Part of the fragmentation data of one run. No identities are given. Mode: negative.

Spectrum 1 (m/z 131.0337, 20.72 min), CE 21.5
strong (>30%): 113.9250
medium (5-30%): 85.0645 87.0437 98.9377 99.9243 131.0339

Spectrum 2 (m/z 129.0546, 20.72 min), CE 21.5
strong (>30%): 85.0279 99.9244
medium (5-30%): 74.1012 84.9371 100.9243 119.8953 129.0548

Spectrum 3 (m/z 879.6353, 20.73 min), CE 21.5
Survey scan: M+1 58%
strong (>30%): 86.9499 226.8578 277.2188 843.6802

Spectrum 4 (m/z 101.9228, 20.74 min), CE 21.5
strong (>30%): 99.9244 101.9227

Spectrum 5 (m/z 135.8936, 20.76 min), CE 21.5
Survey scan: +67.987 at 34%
strong (>30%): 135.8936
medium (5-30%): 93.0331
weak (<5%): 106.1081

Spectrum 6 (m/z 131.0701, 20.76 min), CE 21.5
strong (>30%): 113.9250
medium (5-30%): 71.0807 71.0846 71.0878 87.0436 99.9242 131.0702
weak (<5%): 71.0754 85.0643 98.9377

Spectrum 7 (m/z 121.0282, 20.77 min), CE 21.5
strong (>30%): 121.0282
weak (<5%): 56.0067 94.0284

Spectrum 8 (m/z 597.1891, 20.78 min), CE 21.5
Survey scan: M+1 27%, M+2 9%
strong (>30%): 115.9193 158.9745
medium (5-30%): 100.9321 112.9844

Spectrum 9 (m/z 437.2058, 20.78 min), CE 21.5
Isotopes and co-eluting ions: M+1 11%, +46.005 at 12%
strong (>30%): 112.9843
medium (5-30%): 68.9942

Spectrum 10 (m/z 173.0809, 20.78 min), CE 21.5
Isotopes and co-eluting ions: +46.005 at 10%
strong (>30%): 111.0803 173.0810
medium (5-30%): 59.0123 99.9244 115.9194 116.9273 129.8778
weak (<5%): 68.8985 91.1037 100.9321 112.0832 127.1116 129.0546 156.8943

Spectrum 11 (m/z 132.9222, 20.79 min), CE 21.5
strong (>30%): 115.9194
medium (5-30%): 100.9322 132.9222
weak (<5%): 116.9196

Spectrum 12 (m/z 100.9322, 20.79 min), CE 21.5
strong (>30%): 100.9322
medium (5-30%): 99.9244 100.9247
weak (<5%): 100.9651

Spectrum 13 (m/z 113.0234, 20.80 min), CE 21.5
strong (>30%): 68.9943

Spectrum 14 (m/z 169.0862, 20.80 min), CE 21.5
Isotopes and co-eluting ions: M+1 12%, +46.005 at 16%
strong (>30%): 69.9089 125.0958 169.0858
medium (5-30%): 71.0488 97.0646 125.0597 156.9766
weak (<5%): 59.9152 146.8893

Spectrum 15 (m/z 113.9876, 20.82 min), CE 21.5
strong (>30%): 68.9942 69.9976
medium (5-30%): 97.9298 113.9876
weak (<5%): 59.0487

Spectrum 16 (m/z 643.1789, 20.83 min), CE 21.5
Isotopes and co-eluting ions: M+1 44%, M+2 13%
strong (>30%): 115.9194 158.9744
medium (5-30%): 100.9322

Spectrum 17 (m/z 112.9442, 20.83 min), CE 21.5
strong (>30%): 68.9943

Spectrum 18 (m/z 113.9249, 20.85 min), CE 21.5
strong (>30%): 68.9943 69.9976 113.9249
medium (5-30%): 97.9298

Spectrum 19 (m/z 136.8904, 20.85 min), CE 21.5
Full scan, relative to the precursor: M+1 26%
strong (>30%): 136.8906
medium (5-30%): 93.0331
weak (<5%): 69.8864 70.0865

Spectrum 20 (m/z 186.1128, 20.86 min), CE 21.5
strong (>30%): 125.0958 186.1127
medium (5-30%): 142.8972 158.8919
weak (<5%): 65.0834 99.9241 139.8880 141.9036 150.1659 165.1634

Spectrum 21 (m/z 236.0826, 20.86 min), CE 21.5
strong (>30%): 176.0243 178.0400
medium (5-30%): 87.9237 91.9298 94.0813 103.9187 162.8931 174.0086 190.9276 203.9403 204.9393 205.8602 236.0827

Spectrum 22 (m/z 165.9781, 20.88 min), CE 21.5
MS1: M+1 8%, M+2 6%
strong (>30%): 165.9782
medium (5-30%): 70.0816
weak (<5%): 54.0037 57.9746 68.9431 134.0051

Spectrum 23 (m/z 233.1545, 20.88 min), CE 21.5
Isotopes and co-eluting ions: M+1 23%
strong (>30%): 233.1540
weak (<5%): 117.9267 158.8913 159.0660 188.9414 200.9389 201.9403

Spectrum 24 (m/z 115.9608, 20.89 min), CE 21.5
strong (>30%): 99.9243
weak (<5%): 115.9599

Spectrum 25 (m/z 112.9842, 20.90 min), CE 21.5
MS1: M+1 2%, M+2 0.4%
strong (>30%): 68.9943
medium (5-30%): 112.9842

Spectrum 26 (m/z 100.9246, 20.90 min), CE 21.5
strong (>30%): 100.9322
medium (5-30%): 99.9243 100.9246
weak (<5%): 100.9664

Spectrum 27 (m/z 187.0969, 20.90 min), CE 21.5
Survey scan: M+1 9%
strong (>30%): 125.0959 187.0969
medium (5-30%): 70.9030 142.8972 143.8980 158.8922 159.8928
weak (<5%): 70.9072 99.9243 115.9192

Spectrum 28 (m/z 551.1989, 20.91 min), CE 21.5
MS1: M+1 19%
strong (>30%): 112.9843
medium (5-30%): 68.9942

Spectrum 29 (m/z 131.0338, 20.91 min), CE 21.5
strong (>30%): 113.9249
medium (5-30%): 85.0642 87.0436 99.9244 131.0334

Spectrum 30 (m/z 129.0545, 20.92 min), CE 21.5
strong (>30%): 84.9371 85.0281 99.9243 129.0545
medium (5-30%): 83.0195 84.9836

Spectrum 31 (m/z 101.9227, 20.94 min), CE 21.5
strong (>30%): 99.9244 101.9227
medium (5-30%): 57.0332

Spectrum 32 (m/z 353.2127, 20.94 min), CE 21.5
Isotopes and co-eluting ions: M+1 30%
strong (>30%): 353.2123
weak (<5%): 75.0479 255.0313 302.0704 342.3971 348.2823

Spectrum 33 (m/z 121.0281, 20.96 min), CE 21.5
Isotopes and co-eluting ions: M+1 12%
strong (>30%): 121.0282
medium (5-30%): 94.0281

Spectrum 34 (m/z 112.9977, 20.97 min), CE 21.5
strong (>30%): 68.9943

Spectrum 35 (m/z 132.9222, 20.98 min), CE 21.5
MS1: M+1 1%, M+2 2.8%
strong (>30%): 115.9194
medium (5-30%): 100.9323 132.9222
weak (<5%): 116.9196

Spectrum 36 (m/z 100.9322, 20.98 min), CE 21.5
strong (>30%): 100.9322
medium (5-30%): 99.9244 100.9247
weak (<5%): 100.8985 100.9662

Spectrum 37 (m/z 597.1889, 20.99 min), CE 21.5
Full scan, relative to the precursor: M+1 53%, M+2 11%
strong (>30%): 115.9193 158.9744
medium (5-30%): 100.9321 112.9842

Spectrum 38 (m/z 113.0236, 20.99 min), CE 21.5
strong (>30%): 68.9942

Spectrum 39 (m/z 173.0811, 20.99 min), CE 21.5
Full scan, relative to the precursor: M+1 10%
strong (>30%): 111.0801 173.0810
medium (5-30%): 59.0124 99.9242 115.9194 116.9272 127.1117 129.8778
weak (<5%): 74.9432 114.0784 114.0869 129.0550 129.0905 155.0704 155.8865

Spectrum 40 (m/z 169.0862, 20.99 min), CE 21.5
strong (>30%): 125.0960 169.0862
medium (5-30%): 71.0488 97.0641 125.0598

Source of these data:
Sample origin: Solanum lycopersicum
Acquired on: Thermo Q Exactive Plus Orbitrap
Preparation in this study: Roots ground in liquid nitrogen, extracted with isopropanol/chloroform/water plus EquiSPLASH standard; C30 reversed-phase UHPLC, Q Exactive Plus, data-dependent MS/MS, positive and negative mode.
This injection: extract: isopropanol/chloroform/methanol lipid extraction; treatment: hypoxia (48 h waterlogging); method: C30 reversed phase, negative mode; strain: Moneymaker; material: roots
Data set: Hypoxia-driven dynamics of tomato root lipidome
